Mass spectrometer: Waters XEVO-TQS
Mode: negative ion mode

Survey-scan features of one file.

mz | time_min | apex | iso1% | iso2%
157.504 | 8.53 | 1.5e7 | - | -
224.677 | 8.53 | 1.5e7 | - | -
224.933 | 8.53 | 1.5e7 | - | -
224.869 | 8.53 | 1.5e7 | - | -
135.218 | 8.53 | 1.4e7 | - | -
224.997 | 8.53 | 1.4e7 | - | -
224.549 | 8.53 | 1.3e7 | - | -
224.485 | 8.53 | 1.3e7 | - | -
224.613 | 8.53 | 1.3e7 | - | -
158.208 | 8.53 | 1.3e7 | - | -
226.854 | 8.53 | 1.1e7 | - | -
224.421 | 8.53 | 1.1e7 | - | -
137.011 | 8.53 | 1.1e7 | - | -
226.790 | 8.53 | 1.1e7 | - | -
226.662 | 8.53 | 1.1e7 | - | -
283.203 | 8.56 | 1.3e8 | - | -
283.139 | 8.56 | 1.3e8 | - | -
283.075 | 8.56 | 1.3e8 | - | -
283.011 | 8.56 | 1.3e8 | - | -
283.459 | 8.56 | 1.3e8 | - | -
283.395 | 8.56 | 1.3e8 | - | -
283.331 | 8.56 | 1.3e8 | - | -
283.523 | 8.56 | 1.3e8 | - | -
283.267 | 8.56 | 1.3e8 | - | -
155.839 | 8.56 | 2.2e7 | - | -
155.583 | 8.56 | 1.9e7 | - | -
155.518 | 8.56 | 1.8e7 | - | -
158.080 | 8.56 | 1.8e7 | - | -
224.741 | 8.56 | 1.4e7 | - | -
224.805 | 8.56 | 1.3e7 | - | -
157.440 | 8.56 | 1.3e7 | - | -
327.000 | 8.56 | 1.1e7 | - | -
250.098 | 8.56 | 1.1e7 | - | -
225.061 | 8.56 | 1.1e7 | - | -
178.572 | 8.60 | 5.5e7 | - | -
155.775 | 8.60 | 2.4e7 | - | -
247.473 | 8.60 | 2.1e7 | - | -
247.409 | 8.60 | 1.7e7 | - | -
156.223 | 8.60 | 1.3e7 | - | -
459.535 | 8.63 | 1.3e8 | - | -
158.144 | 8.63 | 1.7e7 | - | -
410.043 | 8.63 | 1.4e7 | - | -
505.312 | 8.67 | 8.6e7 | - | -
505.120 | 8.67 | 8.4e7 | - | -
505.376 | 8.67 | 8.4e7 | - | -
505.248 | 8.67 | 8.3e7 | - | -
505.184 | 8.67 | 8.0e7 | - | -
505.056 | 8.67 | 7.8e7 | - | -
505.440 | 8.67 | 7.8e7 | - | -
505.504 | 8.67 | 7.2e7 | - | -
504.992 | 8.67 | 7.1e7 | - | -
504.928 | 8.67 | 6.8e7 | - | -
504.864 | 8.67 | 6.7e7 | - | -
505.568 | 8.67 | 5.8e7 | - | -
505.632 | 8.67 | 5.2e7 | - | -
505.696 | 8.67 | 5.0e7 | - | -
504.800 | 8.67 | 4.6e7 | - | -
505.760 | 8.67 | 4.2e7 | - | -
505.888 | 8.67 | 3.9e7 | - | -
249.714 | 8.70 | 1.3e7 | - | -
312.785 | 8.70 | 1.2e7 | - | -
169.094 | 8.73 | 4.3e7 | - | -
168.838 | 8.73 | 4.2e7 | - | -
168.774 | 8.73 | 3.8e7 | - | -
168.646 | 8.73 | 3.6e7 | - | -
396.342 | 8.73 | 1.2e7 | - | -
169.030 | 8.77 | 4.3e7 | - | -
155.711 | 8.77 | 2.1e7 | - | -
169.415 | 8.77 | 1.4e7 | - | -
326.103 | 8.80 | 3.1e7 | - | -
326.551 | 8.80 | 2.2e7 | - | -
248.113 | 8.80 | 2.0e7 | - | -
296.585 | 8.80 | 1.4e7 | - | -
396.214 | 8.80 | 1.2e7 | - | -
396.022 | 8.80 | 1.2e7 | - | -
248.241 | 8.80 | 1.2e7 | - | -
325.591 | 8.84 | 7.3e7 | - | -
339.357 | 8.84 | 7.1e7 | - | -
326.231 | 8.84 | 3.0e7 | - | -
340.126 | 8.84 | 1.9e7 | - | -
410.171 | 8.84 | 1.8e7 | - | -
410.107 | 8.84 | 1.6e7 | - | -
297.674 | 8.84 | 1.3e7 | - | -
395.765 | 8.84 | 1.2e7 | - | -
297.738 | 8.84 | 1.0e7 | - | -
324.759 | 8.87 | 1.1e8 | - | -
168.966 | 8.87 | 4.5e7 | - | -
409.915 | 8.87 | 1.4e7 | - | -
249.970 | 8.87 | 1.3e7 | - | -
340.574 | 8.87 | 1.3e7 | - | -
396.278 | 8.87 | 1.2e7 | - | -
327.064 | 8.87 | 1.2e7 | - | -
338.781 | 8.90 | 5.8e7 | - | -
297.354 | 8.90 | 4.0e7 | - | -
296.841 | 8.90 | 3.8e7 | - | -
169.287 | 8.90 | 3.3e7 | - | -
297.482 | 8.90 | 3.3e7 | - | -
247.857 | 8.90 | 2.5e7 | - | -
248.049 | 8.90 | 2.3e7 | - | -
340.061 | 8.90 | 1.9e7 | - | -
168.454 | 8.90 | 1.8e7 | - | -
396.150 | 8.90 | 1.5e7 | - | -
396.086 | 8.90 | 1.4e7 | - | -
327.256 | 8.90 | 1.3e7 | - | -
327.384 | 8.90 | 1.2e7 | - | -
327.320 | 8.90 | 1.2e7 | - | -
395.893 | 8.90 | 1.2e7 | - | -
396.406 | 8.90 | 1.2e7 | - | -
410.491 | 8.90 | 1.1e7 | - | -
326.936 | 8.90 | 1.1e7 | - | -
645.263 | 8.90 | 1.1e7 | - | -
311.376 | 8.94 | 1.2e8 | - | -
310.800 | 8.94 | 1.2e8 | - | -
311.440 | 8.94 | 9.7e7 | - | -
310.672 | 8.94 | 8.6e7 | - | -
311.504 | 8.94 | 8.3e7 | - | -
339.037 | 8.94 | 7.5e7 | - | -
297.162 | 8.94 | 4.4e7 | - | -
168.710 | 8.94 | 3.7e7 | - | -
311.697 | 8.94 | 3.5e7 | - | -
296.777 | 8.94 | 3.4e7 | - | -
326.295 | 8.94 | 3.1e7 | - | -
311.761 | 8.94 | 2.9e7 | - | -
311.825 | 8.94 | 2.9e7 | - | -
312.273 | 8.94 | 2.6e7 | - | -
311.889 | 8.94 | 2.5e7 | - | -
247.921 | 8.94 | 2.4e7 | - | -
312.337 | 8.94 | 2.3e7 | - | -
247.537 | 8.94 | 2.1e7 | - | -
312.465 | 8.94 | 2.0e7 | - | -
326.615 | 8.94 | 1.6e7 | - | -
339.933 | 8.94 | 1.6e7 | - | -
410.235 | 8.94 | 1.5e7 | - | -
248.177 | 8.94 | 1.5e7 | - | -
146.809 | 8.94 | 1.4e7 | - | -
312.657 | 8.94 | 1.3e7 | - | -
326.743 | 8.94 | 1.2e7 | - | -
146.873 | 8.94 | 1.2e7 | - | -
147.001 | 8.94 | 1.2e7 | - | -
249.586 | 8.94 | 1.1e7 | - | -
146.681 | 8.94 | 1.1e7 | - | -
645.391 | 8.94 | 1.1e7 | - | -
311.248 | 8.97 | 1.3e8 | - | -
311.312 | 8.97 | 1.2e8 | - | -
310.928 | 8.97 | 1.2e8 | - | -
311.632 | 8.97 | 4.4e7 | - | -
169.222 | 8.97 | 3.4e7 | - | -
61.827 | 8.97 | 3.1e7 | - | -
61.955 | 8.97 | 3.0e7 | - | -
62.083 | 8.97 | 2.6e7 | - | -
339.805 | 8.97 | 2.2e7 | - | -
312.401 | 8.97 | 2.2e7 | - | -
61.571 | 8.97 | 1.8e7 | - | -
691.677 | 8.97 | 1.7e7 | - | -
312.593 | 8.97 | 1.6e7 | - | -
409.979 | 8.97 | 1.5e7 | - | -
410.363 | 8.97 | 1.5e7 | - | -
691.037 | 8.97 | 1.4e7 | - | -
691.165 | 8.97 | 1.4e7 | - | -
690.973 | 8.97 | 1.2e7 | - | -
395.958 | 8.97 | 1.2e7 | - | -
313.169 | 8.97 | 1.1e7 | - | -
312.977 | 8.97 | 1.1e7 | - | -
325.207 | 9.01 | 1.3e8 | - | -
325.271 | 9.01 | 1.3e8 | - | -
325.015 | 9.01 | 1.3e8 | - | -
325.143 | 9.01 | 1.3e8 | - | -
325.335 | 9.01 | 1.3e8 | - | -
324.951 | 9.01 | 1.3e8 | - | -
324.823 | 9.01 | 1.3e8 | - | -
324.887 | 9.01 | 1.2e8 | - | -
324.695 | 9.01 | 9.0e7 | - | -
311.568 | 9.01 | 6.6e7 | - | -
324.630 | 9.01 | 5.5e7 | - | -
310.608 | 9.01 | 4.7e7 | - | -
297.034 | 9.01 | 4.1e7 | - | -
326.039 | 9.01 | 3.3e7 | - | -
326.167 | 9.01 | 3.2e7 | - | -
168.582 | 9.01 | 3.0e7 | - | -
61.891 | 9.01 | 2.9e7 | - | -
62.147 | 9.01 | 2.9e7 | - | -
325.975 | 9.01 | 2.9e7 | - | -
61.699 | 9.01 | 2.6e7 | - | -
312.017 | 9.01 | 2.6e7 | - | -
312.081 | 9.01 | 2.3e7 | - | -
61.635 | 9.01 | 2.1e7 | - | -
340.189 | 9.01 | 2.0e7 | - | -
340.382 | 9.01 | 2.0e7 | - | -
340.318 | 9.01 | 1.8e7 | - | -
326.679 | 9.01 | 1.8e7 | - | -
691.485 | 9.01 | 1.8e7 | - | -
297.610 | 9.01 | 1.8e7 | - | -
340.254 | 9.01 | 1.7e7 | - | -
312.529 | 9.01 | 1.6e7 | - | -
247.345 | 9.01 | 1.5e7 | - | -
410.427 | 9.01 | 1.4e7 | - | -
249.778 | 9.01 | 1.4e7 | - | -
409.851 | 9.01 | 1.3e7 | - | -
409.787 | 9.01 | 1.3e7 | - | -
249.458 | 9.01 | 1.3e7 | - | -
